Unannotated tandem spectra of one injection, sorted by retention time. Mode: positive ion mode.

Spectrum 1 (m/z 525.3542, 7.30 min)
top, >60%: 525.3471. high, 25-60%: 523.3068	522.5956. mid, 5-25%: 341.2958	102.0557	101.0608	235.1376	133.0810	377.2190	184.0713	266.1542	197.0710	308.1851	522.4010	123.0752	410.8005	422.2698	404.7156	465.1140	106.0636	157.0991	234.1589	247.0909	208.1443	509.3880	342.8987	385.2984	447.2816.

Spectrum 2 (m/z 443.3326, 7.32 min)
top, >60%: 443.3327. high, 25-60%: 181.1199. mid, 5-25%: 165.0881	139.0450	228.1104	239.1251	116.0231	123.0770	160.0742	213.1039	262.9268	343.1274	163.1103	307.1588	194.1206	233.1156	255.1143	264.9316	301.1331	137.0958	119.0460	295.1876	324.1664	417.2520	271.1914	409.8250	90.9737	232.1441.

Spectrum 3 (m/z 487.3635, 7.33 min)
top, >60%: 487.3588. mid, 5-25%: 367.1897	223.1506	377.2415	245.2018	485.2926	303.2298	283.9169	338.8970	131.0865	260.1523	236.0848	429.3235	360.2170	377.2331	334.8931	359.2468	485.2356	485.3365	125.0950	393.2269	396.3409	445.2805	473.3100	132.0933	307.1344	307.2460	319.1866.

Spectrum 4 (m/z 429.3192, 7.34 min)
top, >60%: 429.3192. mid, 5-25%: 279.1129	291.1218	105.1224	316.0330	158.9670	412.2094	275.1518	174.0791	219.0957	426.3383	193.1233	236.0570	142.0793	192.9795	250.2073	311.2891	129.9335	252.1915	281.1399	325.3245	137.0967	275.1220	291.0505	349.2298	426.7535	122.0946	379.2045.

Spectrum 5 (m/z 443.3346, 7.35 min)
top, >60%: 443.3289. high, 25-60%: 165.0829. mid, 5-25%: 174.0974	109.8495	331.2133	138.1030	282.1118	347.1908	171.1399	428.3874	167.0688	215.1249	169.0814	119.0568	264.1285	362.8733	201.1603	441.2530	360.2581	123.0796	270.3102	414.2526	124.0752	151.0930	327.1508	387.2071	104.1066	234.9879.

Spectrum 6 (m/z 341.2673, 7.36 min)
top, >60%: 341.2643. high, 25-60%: 133.0685	283.2701	111.0789	177.1706	105.1124	206.1136	251.2381	145.0413	207.1235	137.0992	207.0977	220.8731	284.2021	139.0732	165.0914	196.1251	298.1461	103.0413	328.8598	141.0707	313.2337. mid, 5-25%: 123.0797	181.1533	198.9617	286.3165	133.0995	324.3605.

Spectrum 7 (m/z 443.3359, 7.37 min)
top, >60%: 443.3324. mid, 5-25%: 347.2172	177.0461	239.1498	201.1603	319.1405	268.1160	288.2360	332.1017	257.9963	317.1312	385.2753	373.2213	98.9709	139.1107	257.1243	108.0775	337.2100	155.0677	243.7299	326.2878	175.1471	177.1626	259.2446	300.9225	441.3873	175.1076	249.1823.

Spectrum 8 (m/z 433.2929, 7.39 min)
top, >60%: 433.2892. high, 25-60%: 431.2776	178.0936	284.0946	347.2504	161.1361	281.2602	427.1322	253.2516	279.1613	378.3371	158.1061	293.1427	124.1197	222.9187	333.2359	191.1757	97.1008	112.9967	258.2648	277.1497	341.2900	261.1419	265.1065	324.1125	220.1843	275.2477	336.8664.

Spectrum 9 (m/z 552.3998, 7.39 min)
top, >60%: 184.0726. high, 25-60%: 104.1062	367.3345	378.2364	380.2403	373.2260	413.0587	133.0719	135.0861	185.0664	477.2802	119.0895	308.1502	155.0453	332.2140	368.9728	107.0865	177.0857	223.1595	186.7870	369.8336	127.1110	297.2385. mid, 5-25%: 383.2346	436.1757	256.1389	350.8909	135.1185.

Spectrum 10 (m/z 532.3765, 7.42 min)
top, >60%: 473.3012	104.1061. high, 25-60%: 474.2997	532.3811	349.1741	119.0872	232.1409	529.3494	221.1185	384.1116	117.0910	45.0088	105.1143	317.1273. mid, 5-25%: 392.8636	471.2810	252.1631	375.1691	123.0796	439.7868	193.0833	220.9350	322.0013	475.3079	530.4742	265.1323	365.2660	371.2586.

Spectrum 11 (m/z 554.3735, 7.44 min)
top, >60%: 554.3707	357.2392	551.3615	267.1944	349.1709	552.3710	552.4024	460.8150	147.1270	491.8657. high, 25-60%: 186.1187	222.1143	243.2580	117.0933	376.3077	189.0819	251.0920	253.1505	529.3770	305.2053	443.2628	424.2089	157.1192	449.0392	462.9238	127.0685	280.2467	498.5936.

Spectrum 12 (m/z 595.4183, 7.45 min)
top, >60%: 349.1760. high, 25-60%: 293.1737	593.3821	349.2253	269.1665	135.1209. mid, 5-25%: 161.0554	237.1136	113.0603	240.8983	121.0984	306.1378	376.3116	320.1584	321.1278	191.1126	291.2276	418.2734	499.8388	555.3140	317.2041	218.0838	278.1781	359.2697	455.3326	226.1369	414.9220	494.7966.

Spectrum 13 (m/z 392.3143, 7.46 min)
top, >60%: 262.1769	210.1104	149.0221. high, 25-60%: 390.3004	215.0172	240.1913	105.0715	238.1045	253.1030	322.0843	333.1218	305.2539	331.1739	107.0516	123.0820	189.1038	256.9361	140.9313	154.0582	181.0810	305.1669	108.0403	165.1298	199.1499	204.0699	297.1710	251.1246	333.2054.

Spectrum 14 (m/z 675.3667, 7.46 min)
top, >60%: 349.1761. high, 25-60%: 350.1815. mid, 5-25%: 388.2442	275.1621	392.3065	351.2451	427.3506	223.2132	503.2932	504.6112	347.1859	337.1695	277.1432	672.3030	260.9652	279.1548	282.0722	351.3424	369.1834	456.0506	179.1098	226.2236	311.2608	321.1669	394.3250	409.3459	152.8107	309.1225.

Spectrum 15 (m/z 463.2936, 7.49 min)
top, >60%: 343.1911	181.1201	209.1161	402.2622	179.1071	251.1241	299.1573	405.2086	401.2439	461.3303	169.1023	443.2123	126.0563	285.9428	230.1168	291.2342	305.2538	341.2350	345.3024	142.0652	193.0859	286.1111	344.2179	397.1678	121.0673	230.1410. high, 25-60%: 262.1142	263.1335.

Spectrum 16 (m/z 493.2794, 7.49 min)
top, >60%: 491.3311	150.0699. high, 25-60%: 279.1547	493.2793	402.2093	381.1516	225.0761	309.1118	403.3375	150.1064	205.0861	431.3218	181.0890	323.1852	253.1377	281.1769	304.9165	491.2696	163.0442	276.1136	184.0660	210.1824	329.1233	121.1246	161.0528	307.2321	147.1148	344.2897.

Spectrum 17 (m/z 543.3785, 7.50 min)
top, >60%: 117.0915	332.7222	482.1104	371.2374	364.3311	351.2565	186.1235	255.1970	448.3035	427.6961	541.3309. high, 25-60%: 450.3050	540.5915	101.0989	225.9302	540.8322	263.1464	476.7718	291.2206	368.3004	447.3029	277.1266	282.8648	296.1390	496.4002	156.0954	195.0618	291.1561.

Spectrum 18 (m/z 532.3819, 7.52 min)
top, >60%: 532.3829	157.1288	164.9172	366.1943	499.4994	235.1037	320.7312	462.2915	286.3159	354.8647	117.0930	124.9034	448.0853	123.0751	255.0694	370.1393	108.0845	360.2579	123.0442	265.0672	336.2524	425.3112	530.2192	301.1222	358.2321	428.1688	530.2559	109.1000.

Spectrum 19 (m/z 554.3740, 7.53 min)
top, >60%: 554.3763. high, 25-60%: 551.3529. mid, 5-25%: 350.9021	551.3192	246.8657	389.2506	215.1396	241.1422	447.2985	533.3549	106.0530	345.2838	376.6858	433.1879	270.3171	277.1467	452.9357	497.2917	228.9859	158.9656	313.2159	332.2148	423.2702	551.2351	139.0754	513.9578	552.3260	253.1027.

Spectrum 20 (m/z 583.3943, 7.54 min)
top, >60%: 307.1826	354.3405	549.2375	581.3219	381.3044	435.2616	303.1534	385.1813	253.1154	506.1814	281.2068	331.2207	414.2204	518.8516	121.0970	302.2163	374.2869	412.1410	562.3239	496.9944	583.3972	226.9424	450.2753	312.2551	580.3188	581.4288	297.3217	329.2242.

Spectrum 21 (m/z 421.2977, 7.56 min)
top, >60%: 419.2701	419.2350	250.1460. high, 25-60%: 235.1371	249.1104	209.1136	280.1537	208.1304	237.1108	129.0664	370.9490	251.1628	274.9940	347.1955	381.2430	419.1984	223.1361	226.9399	308.8919	121.0985	215.0116	337.1996	111.1218	122.0685	313.1990	332.2110	417.4195	173.1093.

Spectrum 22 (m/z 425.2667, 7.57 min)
top, >60%: 241.1146	292.2543	109.1022	373.2292	163.1562	241.9126	113.0180	235.1288	318.8634	250.1370	166.1853	241.0435	258.9820	291.9039	345.2324	218.9194	230.9964	116.9856	140.1409	143.1063	199.1218	205.0977	306.1762	365.1866	396.9697	167.1102	208.1302	231.0932.

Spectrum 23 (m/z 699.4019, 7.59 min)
top, >60%: 639.3941. high, 25-60%: 376.3187	374.3061	697.4160	232.1413	429.2662	419.3136	442.7225	156.1428	149.0598	221.1158	425.2713	341.2205	579.3572	167.1077	610.6941	641.3810	419.3569. mid, 5-25%: 413.2776	535.2463	237.1167	361.2493	425.2162	563.2027	447.2821	697.3447	313.1811	428.1205.

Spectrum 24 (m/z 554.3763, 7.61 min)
top, >60%: 554.3796	225.1260. high, 25-60%: 311.2568	308.1525	552.3312	266.1021	551.3677	423.7533	104.1046	374.3021	377.2923	277.1477	319.3073	175.1390	233.0819	326.1436	172.9439	282.8411	415.2619	313.1629	316.1923	337.2316	409.1642	487.2453	336.2162	385.2749	441.0900	488.3267.

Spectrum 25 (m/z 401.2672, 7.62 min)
top, >60%: 399.3085. high, 25-60%: 399.2577	105.0691	243.0675	288.1604	289.2020	305.2200	345.2307	135.0763	183.0244	286.1099	296.2953	195.1054	273.1505	123.0836	219.1598	211.0307	233.0903	146.0997	158.9926	222.0124	320.8980	123.0395	127.9714	193.1089	111.0771	249.1938	109.0662.

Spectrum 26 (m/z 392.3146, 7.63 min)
top, >60%: 276.1936. high, 25-60%: 150.0863	277.1902. mid, 5-25%: 262.1788	390.2437	271.2001	321.2011	389.2594	186.0390	375.2217	123.0439	304.0817	121.1043	147.1239	283.1349	304.2726	317.2964	157.1035	169.0498	209.1095	91.0531	150.1302	167.1068	218.1327	265.1055	250.9500	276.1555	333.1602.

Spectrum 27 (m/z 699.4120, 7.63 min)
top, >60%: 699.4165	349.1692. high, 25-60%: 427.2828	276.1224	101.0633	369.1626	333.2401	348.1843	350.1986	470.2171	639.4331	261.1795	443.3152	471.2444	376.3268	420.2031	448.3371	641.4084	225.8336	303.1869	305.1725	697.3343	465.2583	562.8646	632.1934	331.9371	418.2470	215.0804.

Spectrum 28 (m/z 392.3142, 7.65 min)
top, >60%: 276.1925	262.1741. high, 25-60%: 333.2610	175.1464	134.1066	135.0394	136.1031	283.1652	304.2251	207.1628	263.1906	165.1343	390.3073	338.2073	108.0419	372.3629	183.0650	181.0883	213.0829	192.1340	276.1610	150.0864	255.1516	327.2292. mid, 5-25%: 154.0971	303.2253	337.1577	207.0941.

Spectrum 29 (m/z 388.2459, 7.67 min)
top, >60%: 176.1066	276.1183. high, 25-60%: 148.1111	216.0964. mid, 5-25%: 122.0638	296.0222	167.1093	179.1415	189.0843	214.1888	96.0816	95.0853	139.1124	134.1005	149.0932	153.0196	270.1808	312.0649	111.0459	149.1109	329.2322	133.0878	243.0868	249.2165	121.1059	158.1335	173.1297	249.1034.

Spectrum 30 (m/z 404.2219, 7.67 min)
top, >60%: 347.2575	314.2839	141.0894	402.2686	189.0952	367.2770	162.9373	163.0822	277.1362	123.1149	197.0933	361.0708	161.0981	321.1664	346.2013	323.2350	279.1976	173.1350	387.2580	207.0630	342.1728	347.1685	345.1466	237.0825	349.2037	388.2574	109.1102	298.2316.

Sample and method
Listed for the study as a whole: Acropora, Porites
Instrument: maXis
Preparation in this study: Tissue discs extracted in 70% methanol/30% water; Bruker maXis qTOF, water-acetonitrile gradient with 0.1% formic acid, 0.5 ml/min, positive mode data-dependent MS/MS.
This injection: health: black reef (iron enriched); material: coral or algae tissue disc; extract: 70% methanol; method: maXis qTOF positive mode
Data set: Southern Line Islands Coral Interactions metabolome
